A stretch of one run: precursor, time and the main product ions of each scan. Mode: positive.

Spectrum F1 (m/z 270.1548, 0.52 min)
84.958 38
100.074 21
141.061 63
165.099 71
167.077 23
183.106 29
183.941 21
184.118 19
191.080 22
193.097 23
208.995 20
210.128 21
211.108 445
212.112 45
216.987 29
241.785 26
253.138 39
270.152 1000

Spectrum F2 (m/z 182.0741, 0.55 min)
119.047 177
121.066 46
123.041 205
136.074 1000
137.079 54
147.044 104
165.054 765

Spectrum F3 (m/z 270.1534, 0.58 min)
120.079 21
141.065 84
165.102 88
183.111 51
193.096 23
209.092 24
210.122 38
211.106 497
212.110 81
253.132 52
270.155 1000

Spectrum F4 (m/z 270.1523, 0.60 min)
141.064 116
193.100 54
211.107 988
212.110 66
252.145 44
253.128 68
270.155 1000

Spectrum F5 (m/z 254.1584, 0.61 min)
102.022 55
123.054 51
125.066 103
132.090 61
137.049 53
177.913 61
183.007 42
184.949 53
194.127 156
195.110 329
212.088 40
213.922 51
219.861 42
237.130 71
238.138 73
251.049 69
252.173 48
254.158 1000

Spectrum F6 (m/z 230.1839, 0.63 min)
86.060 74
86.099 27
97.990 18
100.075 314
101.078 25
114.091 56
115.092 32
116.072 28
125.002 19
132.105 37
143.968 28
164.996 68
170.077 35
184.105 32
185.128 23
201.019 74
204.045 34
211.012 38
213.159 32
215.092 23
230.184 1000

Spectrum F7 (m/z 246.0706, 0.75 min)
126.011 1000
127.011 67
128.004 67
144.021 91
195.037 53
198.030 145
227.057 163
246.071 58

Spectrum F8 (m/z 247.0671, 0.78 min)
83.084 112
126.010 1000
127.013 659
128.006 439
143.043 108
143.983 148
144.095 85
145.029 90
157.074 152
158.017 112
177.101 94
182.109 112
186.059 112
193.029 135
197.030 282
199.036 233
200.033 81
202.994 76
205.092 112
207.019 72
225.156 143
227.059 269
228.061 556
229.060 126
245.042 94
245.069 394
247.068 524

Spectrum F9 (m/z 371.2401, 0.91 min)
118.085 546
119.090 95
125.071 72
134.086 50
188.065 52
195.109 257
235.194 68
235.895 90
236.993 86
237.130 54
254.162 1000
255.162 135
275.178 79
284.888 54
307.965 61
308.084 45
309.827 86
325.195 54
337.867 59
356.950 63
358.006 61
359.266 41
371.242 237

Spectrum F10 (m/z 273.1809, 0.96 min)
94.062 356
110.057 424
111.046 491
116.066 508
127.089 542
128.108 271
137.045 339
150.086 390
156.888 322
164.101 424
167.006 271
167.085 424
171.145 424
182.112 1000
188.112 407
196.134 627
197.089 288
199.108 390
228.057 339
230.878 407
231.018 373
244.934 271
245.126 424
247.117 407
248.898 373
249.007 559
255.132 339
255.177 593

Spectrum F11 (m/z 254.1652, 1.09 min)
125.070 82
167.117 120
194.126 54
195.111 1000
196.112 158
237.135 56

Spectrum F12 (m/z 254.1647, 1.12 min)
125.070 98
167.117 166
194.123 56
195.112 1000
196.115 165
237.133 44

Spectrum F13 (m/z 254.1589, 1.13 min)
125.070 83
167.116 137
194.125 49
195.111 769
196.113 120
237.135 61
254.160 1000

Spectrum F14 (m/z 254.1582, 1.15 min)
125.070 73
167.115 79
194.130 27
195.112 650
196.115 85
254.159 1000

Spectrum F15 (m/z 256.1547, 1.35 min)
83.085 48
89.061 54
123.116 70
125.067 56
140.043 68
153.123 46
168.119 44
183.912 52
195.111 1000
196.086 44
196.112 471
213.002 52
213.132 44
220.110 50
221.051 50
233.901 78
238.109 54
238.136 131
239.146 52
254.160 618

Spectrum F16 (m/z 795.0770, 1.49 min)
158.996 75
174.055 307
330.139 63
363.789 57
433.855 106
435.966 75
449.039 49
516.038 80
522.001 46
569.042 52
575.927 69
589.809 95
622.030 60
643.946 57
644.011 1000
648.469 78
655.789 80
680.152 57
686.282 80
686.409 52
695.974 49
715.954 49
757.770 57
786.754 46

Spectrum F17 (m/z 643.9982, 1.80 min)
86.866 971
116.990 543
278.878 543
282.993 457
286.110 571
309.092 543
311.970 743
355.949 457
379.088 771
382.363 714
462.217 714
495.724 543
507.604 1000
518.479 771
524.448 743
555.960 486
561.861 1000
574.786 486
582.025 543
584.753 629
623.334 486

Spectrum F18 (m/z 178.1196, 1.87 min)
90.951 44
119.049 134
120.044 25
133.890 36
137.019 31
148.977 30
158.968 40
172.952 31
178.123 1000

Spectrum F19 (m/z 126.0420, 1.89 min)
84.045 60
84.958 1000
102.972 144
110.022 129

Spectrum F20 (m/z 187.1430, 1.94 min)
100.985 80
106.933 54
111.072 49
113.108 54
113.964 85
114.971 109
115.094 75
117.979 52
119.947 85
119.972 52
127.005 65
128.102 111
131.118 558
141.960 121
145.916 52
146.927 52
163.938 300
177.976 67
181.117 65
181.948 168
187.142 1000

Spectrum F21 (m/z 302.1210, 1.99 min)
84.957 106
116.068 135
125.001 118
181.078 324
182.080 224
184.073 159
187.944 147
189.124 112
197.084 106
197.106 206
198.089 153
198.879 129
202.012 135
206.082 124
208.059 188
209.072 200
210.088 235
211.027 147
212.096 106
223.086 176
225.100 806
235.975 153
237.078 135
241.141 176
245.011 212
251.077 212
252.065 112
257.125 388
258.131 371
260.985 124
269.086 324
271.087 118
283.049 112
283.069 141
286.141 141
302.120 1000

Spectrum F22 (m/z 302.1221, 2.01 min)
131.074 108
133.086 175
152.055 211
156.079 139
169.076 99
171.104 99
178.064 112
181.085 197
182.083 390
183.089 175
184.071 103
195.094 193
197.084 134
207.099 103
210.052 121
210.086 170
211.089 117
217.121 117
223.087 287
224.093 238
225.102 960
226.104 229
229.949 121
236.013 108
236.052 143
249.082 139
250.936 99
251.016 117
252.922 134
257.050 130
257.128 1000
269.084 108
283.189 112
286.125 143
295.071 108
302.122 605

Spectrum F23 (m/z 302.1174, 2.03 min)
90.060 216
118.057 176
136.074 186
139.080 314
162.053 343
166.058 245
167.115 216
168.115 186
169.085 157
184.073 196
191.069 353
196.075 176
196.096 226
198.957 206
211.079 176
212.100 255
217.955 186
223.087 343
224.096 167
224.133 333
225.102 745
226.105 324
235.008 206
239.152 235
244.022 206
246.083 255
246.918 324
247.084 274
257.127 461
258.131 470
280.037 206
282.162 353
284.092 324
300.158 157
302.120 1000

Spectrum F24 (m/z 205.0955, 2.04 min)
118.065 64
130.063 48
132.077 84
143.069 51
144.079 74
146.059 412
159.090 77
188.070 1000
189.073 69
205.096 150

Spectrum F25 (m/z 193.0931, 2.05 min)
104.053 57
110.095 79
135.045 49
136.046 61
137.966 61
142.962 61
144.065 111
150.059 39
169.940 57
171.015 44
177.068 52
193.092 1000

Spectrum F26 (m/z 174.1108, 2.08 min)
100.074 1000
118.086 81
156.097 41
174.112 124

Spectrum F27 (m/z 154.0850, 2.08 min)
82.011 68
112.041 151
113.958 52
126.090 1000
132.053 71
134.931 65
140.058 92
144.062 160
154.081 259

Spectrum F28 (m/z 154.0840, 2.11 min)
83.977 45
98.056 77
101.019 85
113.966 62
114.020 77
122.021 82
126.021 80
126.089 1000
135.035 52
135.944 60
136.928 65
137.959 60
143.040 82
154.083 172

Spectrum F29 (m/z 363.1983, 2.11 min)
102.948 54
128.068 48
132.105 84
133.066 54
152.989 45
153.061 45
156.050 48
193.094 1000
194.096 277
196.094 87
215.097 76
216.990 41
219.064 48
232.976 41
233.077 41
249.159 54
262.113 100
267.948 41
278.082 50
296.934 71
306.003 41
325.157 52
344.215 45
348.162 46

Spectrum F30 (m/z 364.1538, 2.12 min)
120.075 100
127.056 124
156.019 83
169.102 97
171.113 55
182.991 72
183.011 69
184.075 110
192.984 72
193.092 1000
194.098 100
198.111 90
212.765 107
212.920 121
215.097 410
216.034 65
221.860 76
223.003 128
233.979 93
240.000 83
265.083 300
267.068 79
272.093 83
282.076 55
323.967 107
331.041 114
331.952 72
337.208 59
342.103 83
343.077 138
360.093 79
364.157 228

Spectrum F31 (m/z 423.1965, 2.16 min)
110.069 78
128.066 114
138.064 97
149.008 91
157.827 94
163.063 78
171.065 86
179.090 53
189.074 108
193.065 55
194.073 80
207.978 64
215.071 69
218.053 133
235.080 180
236.078 100
241.025 58
246.070 75
251.054 78
260.981 58
281.078 78
298.162 66
299.091 61
300.138 75
314.183 64
344.954 72
349.112 58
365.083 55
377.002 83
381.058 80
382.023 66
389.019 55
414.067 61
419.126 55
421.136 61
423.196 1000

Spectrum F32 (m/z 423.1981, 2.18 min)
99.078 42
130.085 39
131.122 35
132.105 45
137.985 47
142.048 38
143.060 60
143.107 40
165.075 198
172.049 71
179.089 72
186.019 50
190.061 50
193.073 71
199.105 39
205.004 50
218.080 43
219.088 49
235.080 443
236.087 96
292.104 161
293.068 39
293.110 75
310.119 117
313.203 70
338.074 38
375.104 67
379.862 46
395.200 54
402.848 52
404.210 59
407.087 43
412.101 40
420.479 40
421.117 72
423.195 1000

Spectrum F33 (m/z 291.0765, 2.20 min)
195.113 44
248.099 53
262.963 49
289.088 1000
291.080 522

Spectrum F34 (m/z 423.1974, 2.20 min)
85.038 56
120.056 101
140.067 43
143.115 38
159.005 38
165.074 66
166.080 47
168.098 40
171.063 56
172.054 43
189.074 94
190.027 38
190.077 36
198.148 38
218.055 92
222.046 45
235.082 654
236.087 99
239.142 38
254.129 36
268.794 38
270.941 42
291.069 38
292.098 174
293.069 49
293.104 56
296.083 43
301.095 64
316.971 45
320.897 38
377.199 130
381.753 42
395.213 87
405.181 52
421.308 69
423.200 1000

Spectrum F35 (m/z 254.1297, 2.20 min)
89.058 461
103.038 645
103.105 83
104.846 49
109.104 80
115.084 75
119.067 65
120.079 124
121.084 316
123.054 54
131.074 233
132.072 137
133.084 782
136.073 47
147.065 109
151.917 62
163.076 57
177.112 119
184.943 57
190.958 47
191.091 60
191.175 49
195.110 52
197.033 75
198.930 73
207.093 52
207.120 829
208.124 117
210.098 62
211.014 60
227.059 49
229.916 65
235.115 212
239.148 1000
241.045 122

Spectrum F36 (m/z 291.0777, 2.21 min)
80.946 47
87.100 62
130.086 62
132.946 47
140.065 82
141.989 90
177.038 45
177.098 56
204.003 82
231.076 92
247.098 43
250.031 73
273.113 47
289.088 1000
291.074 167

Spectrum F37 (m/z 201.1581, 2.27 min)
100.073 188
114.972 38
127.122 113
128.106 570
128.951 64
129.106 72
129.918 54
131.063 45
142.118 107
145.131 611
153.955 33
158.963 57
159.137 51
159.958 33
176.969 83
178.123 68
182.961 29
183.150 76
186.076 40
187.113 48
192.015 35
201.159 1000

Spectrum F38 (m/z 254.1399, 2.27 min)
95.086 507
105.068 348
117.099 377
133.087 377
134.994 290
147.062 435
149.033 290
164.004 246
175.086 391
177.049 768
183.076 304
194.081 609
203.019 304
212.091 1000
239.120 362
239.153 333

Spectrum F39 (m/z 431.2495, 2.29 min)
86.058 107
86.086 82
86.098 107
124.085 88
132.064 182
133.070 82
158.092 72
162.962 94
183.114 164
199.065 79
201.105 85
231.082 94
231.133 179
252.090 72
253.118 72
258.997 69
282.179 1000
283.125 66
283.180 88
291.180 72
298.145 66
300.188 443
306.246 97
314.884 69
316.146 66
317.935 66
318.161 85
349.178 94
350.176 85
389.059 69
395.196 79
406.847 88
413.982 72
421.703 88
429.662 91
431.255 645

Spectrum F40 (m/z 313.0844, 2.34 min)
84.078 85
88.047 85
89.058 82
103.035 160
108.042 82
131.074 201
133.084 251
140.014 403
140.045 126
141.010 132
142.002 88
143.060 107
147.068 145
149.006 79
162.021 138
165.022 85
165.990 82
166.030 403
182.028 277
184.038 141
194.023 101
203.046 167
208.043 1000
225.064 145
236.036 82
239.144 91
251.147 226
254.044 126
268.994 82
269.155 135
271.076 390
283.175 110
284.197 151
295.029 97
295.060 214
297.155 934

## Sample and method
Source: Homo sapiens
Instrument: maXis
Study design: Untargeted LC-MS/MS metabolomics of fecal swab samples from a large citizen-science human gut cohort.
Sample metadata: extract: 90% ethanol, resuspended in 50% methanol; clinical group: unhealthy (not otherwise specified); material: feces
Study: AmericanGut3K dataset
